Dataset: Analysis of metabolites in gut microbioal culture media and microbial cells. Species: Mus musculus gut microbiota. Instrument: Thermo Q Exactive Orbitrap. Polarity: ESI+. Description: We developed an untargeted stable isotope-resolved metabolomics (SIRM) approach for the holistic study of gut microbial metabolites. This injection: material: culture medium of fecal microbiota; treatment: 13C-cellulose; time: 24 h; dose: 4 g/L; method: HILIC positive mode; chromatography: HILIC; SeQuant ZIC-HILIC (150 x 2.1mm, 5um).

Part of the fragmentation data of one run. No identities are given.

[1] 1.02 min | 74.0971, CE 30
72.0815 3
74.0971 100

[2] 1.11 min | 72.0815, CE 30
55.0551 5
56.0503 2
57.0581 1
70.0658 2
72.0814 100

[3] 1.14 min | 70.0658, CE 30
53.0395 1
54.0347 1
68.0502 4
70.0658 100

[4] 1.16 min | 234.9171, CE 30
112.0733 2
128.9534 100
144.9928 7

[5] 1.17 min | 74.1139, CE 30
72.0815 100

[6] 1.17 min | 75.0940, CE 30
74.0971 100
75.1004 6

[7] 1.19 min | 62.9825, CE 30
52.2618 2
52.5280 1
52.9982 2
53.4599 2
55.4068 2
60.2881 2
61.0405 26
62.9825 100

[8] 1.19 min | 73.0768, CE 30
55.0551 100
56.0504 65
57.0581 12
67.9456 8
69.0500 9
73.0767 38
73.0786 10

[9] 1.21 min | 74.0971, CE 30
72.0815 4
74.0971 100

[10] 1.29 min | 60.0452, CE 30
58.0660 12
60.0452 100

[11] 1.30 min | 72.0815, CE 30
55.0551 7
56.0503 2
57.0581 1
70.0659 2
72.0815 100

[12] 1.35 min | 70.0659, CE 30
53.0031 1
68.0502 4
70.0659 100

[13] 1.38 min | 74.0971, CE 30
55.0551 1
72.0815 10
74.0971 100

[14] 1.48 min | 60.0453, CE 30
58.0660 9
60.0452 100

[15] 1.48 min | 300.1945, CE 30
74.0970 3
212.0688 4
212.0948 100
213.0979 7

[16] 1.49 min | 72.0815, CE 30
55.0551 7
56.0503 1
57.0582 1
70.0659 2
72.0815 100

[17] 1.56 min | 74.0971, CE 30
55.0551 1
72.0815 17
74.0971 100

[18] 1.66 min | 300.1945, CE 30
72.0814 3
89.1079 4
212.0949 100
213.0986 8

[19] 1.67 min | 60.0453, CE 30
58.0660 10
60.0452 100

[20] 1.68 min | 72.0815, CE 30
55.0551 7
56.0503 1
57.0582 1
70.0659 2
72.0815 100

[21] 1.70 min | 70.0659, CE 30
53.0031 1
53.0395 1
57.9046 1
68.0502 6
70.0659 100

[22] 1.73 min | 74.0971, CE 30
55.0551 2
56.0504 1
72.0815 26
74.0971 100

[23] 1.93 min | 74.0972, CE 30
55.0551 4
56.0504 1
57.0581 1
72.0815 17
74.0971 100

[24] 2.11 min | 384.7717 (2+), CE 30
59.0500 25
70.0658 100
86.0969 11
89.0602 14
102.0916 44
102.1093 7
105.0701 8
116.0707 11
117.0547 8
117.0911 11
119.0492 12
123.1169 12
128.1070 13
133.1228 8
145.1222 8
180.1017 15
215.1387 22
229.1542 17
267.1334 8
334.7268 15
384.7711 12
585.3731 10

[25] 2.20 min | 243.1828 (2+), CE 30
57.0708 10
62.0609 18
72.0815 11
81.0705 10
84.0814 11
85.0654 12
86.0970 100
91.0547 14
102.0917 67
123.1169 33
132.1019 9
163.1481 9
180.1745 11
184.0967 10
193.1384 50
193.6400 12
198.1850 9
226.1798 66
243.1828 37
245.1282 33
302.1957 35
345.2377 14

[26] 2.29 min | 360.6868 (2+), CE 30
70.0659 81
72.0815 5
84.0813 7
86.0970 25
110.0715 30
116.0708 100
117.0741 6
120.0809 8
129.1022 15
146.0269 6
185.1647 11
213.1230 10
217.1333 47
218.1370 7
245.1281 15
251.1500 6
263.1385 7
289.1577 9
440.2495 5
450.2342 6
468.2448 6
577.3084 9

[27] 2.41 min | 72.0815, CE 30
55.0187 1
55.0551 5
57.0582 1
70.0658 3
72.0815 100

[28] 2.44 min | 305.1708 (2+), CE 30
70.0294 8
70.0658 32
72.0815 8
84.0813 13
86.0969 21
110.0714 18
116.0707 49
123.0791 12
129.1022 16
146.0268 100
156.0766 8
180.1016 73
181.1049 15
200.0373 14
251.1496 9
259.1104 9
267.2536 9
274.2918 9
275.2953 8
276.2986 9
286.2917 10
288.2986 14

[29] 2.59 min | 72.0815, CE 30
55.0551 4
57.0582 1
70.0659 3
72.0815 100

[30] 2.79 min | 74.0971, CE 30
55.0551 2
72.0815 60
74.0971 100

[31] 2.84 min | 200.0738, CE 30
56.0503 3
60.0452 5
70.0659 5
72.0815 3
86.0969 17
114.0915 4
123.0791 100
124.0824 7
127.0866 3
140.1068 3
144.1018 5
153.1022 3
154.1054 4
155.0813 17
155.1177 7
160.0755 5
168.0806 16
173.1283 13
183.0761 4
183.1125 4
185.1071 10
186.0911 32

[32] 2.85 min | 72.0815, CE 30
55.0551 4
57.0582 1
70.0659 2
72.0815 100

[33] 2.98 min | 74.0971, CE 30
55.0551 2
72.0815 52
74.0971 100

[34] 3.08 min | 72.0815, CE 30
55.0551 5
56.0504 1
57.0582 1
70.0659 2
72.0815 100

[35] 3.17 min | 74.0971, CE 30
55.0551 2
56.0503 1
72.0815 24
74.0971 100

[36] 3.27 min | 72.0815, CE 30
55.0551 9
56.0503 1
57.0581 2
70.0659 3
72.0815 100

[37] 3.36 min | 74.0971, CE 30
55.0551 1
56.0503 1
72.0815 12
74.0971 100

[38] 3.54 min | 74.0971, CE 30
55.0551 1
56.0504 1
72.0815 7
74.0971 100

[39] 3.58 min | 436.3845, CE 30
86.0969 52
87.1002 3
132.1018 100
133.1051 8

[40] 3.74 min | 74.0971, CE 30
55.0551 2
56.0503 1
72.0815 8
74.0971 100

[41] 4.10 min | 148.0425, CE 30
56.0504 5
61.0115 11
72.0815 4
74.0243 5
86.9904 5
88.0398 42
89.0431 8
100.0219 17
100.0396 4
100.0760 3
101.0172 3
102.0375 100
102.0917 4
103.0408 17
103.0545 5
105.0008 8
107.0494 4
120.0479 5
131.0435 4
146.0269 13
146.0810 8
148.0425 64

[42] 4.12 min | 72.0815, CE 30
55.0551 4
57.0582 1
70.0659 2
72.0815 100

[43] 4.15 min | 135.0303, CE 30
73.0655 2
86.0970 48
86.9904 2
87.1003 100
88.0220 98
88.1036 8
89.0254 22
90.0178 6
91.0547 2
105.0007 3
133.1052 5
135.0303 6

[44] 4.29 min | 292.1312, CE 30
86.0969 12
104.0620 5
107.0494 6
114.1190 32
132.0113 6
132.1018 6
132.1293 7
133.0147 33
134.0180 8
136.0756 11
146.0269 10
158.1174 5
159.1208 5
160.1241 100
161.1273 6
207.1125 7
229.0726 10
242.0483 25
247.0837 5
247.1074 12
255.1333 7
275.0778 29

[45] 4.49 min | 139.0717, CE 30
81.0453 2
123.0553 23
137.0650 100
139.0716 59

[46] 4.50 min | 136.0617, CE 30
119.0353 1
136.0617 100

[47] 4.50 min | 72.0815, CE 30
55.0551 10
57.0582 2
70.0658 7
72.0815 100

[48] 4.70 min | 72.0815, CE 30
55.0187 1
55.0551 14
56.0584 1
57.0582 3
70.0659 35
72.0815 100

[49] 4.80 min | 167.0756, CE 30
120.0809 100
121.0841 10
131.0491 4
149.0596 2

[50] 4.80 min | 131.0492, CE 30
69.0706 2
86.0969 100

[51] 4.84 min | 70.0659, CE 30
53.0031 1
68.0502 1
70.0658 100

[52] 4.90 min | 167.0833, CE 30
120.0808 100
121.0841 11
131.0490 3
149.0596 2

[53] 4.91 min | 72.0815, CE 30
55.0551 7
70.0658 77
72.0814 100

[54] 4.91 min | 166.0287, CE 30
120.0808 100
121.0841 9
131.0490 4
149.0595 2

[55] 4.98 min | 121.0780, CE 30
91.0547 10
93.0703 36
103.0545 100
104.0579 9

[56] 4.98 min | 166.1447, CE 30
120.0809 100
121.0841 9
131.0491 4
149.0596 3

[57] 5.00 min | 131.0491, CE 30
69.0706 2
86.0969 100
103.0545 3

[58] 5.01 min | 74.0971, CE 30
55.0551 8
72.0815 100
74.0971 34

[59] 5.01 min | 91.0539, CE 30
65.0393 2
72.0815 100
73.0848 9
74.0882 2
75.0915 3
91.0547 41

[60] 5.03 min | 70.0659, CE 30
68.0502 2
70.0658 100

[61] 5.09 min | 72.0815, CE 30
55.0551 7
57.0581 1
70.0658 13
72.0814 100

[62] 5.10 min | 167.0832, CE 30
120.0808 100
121.0841 11
131.0491 4

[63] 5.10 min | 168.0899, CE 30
103.0545 2
120.0808 100
121.0840 18
131.0490 4
149.0595 2
166.0860 7
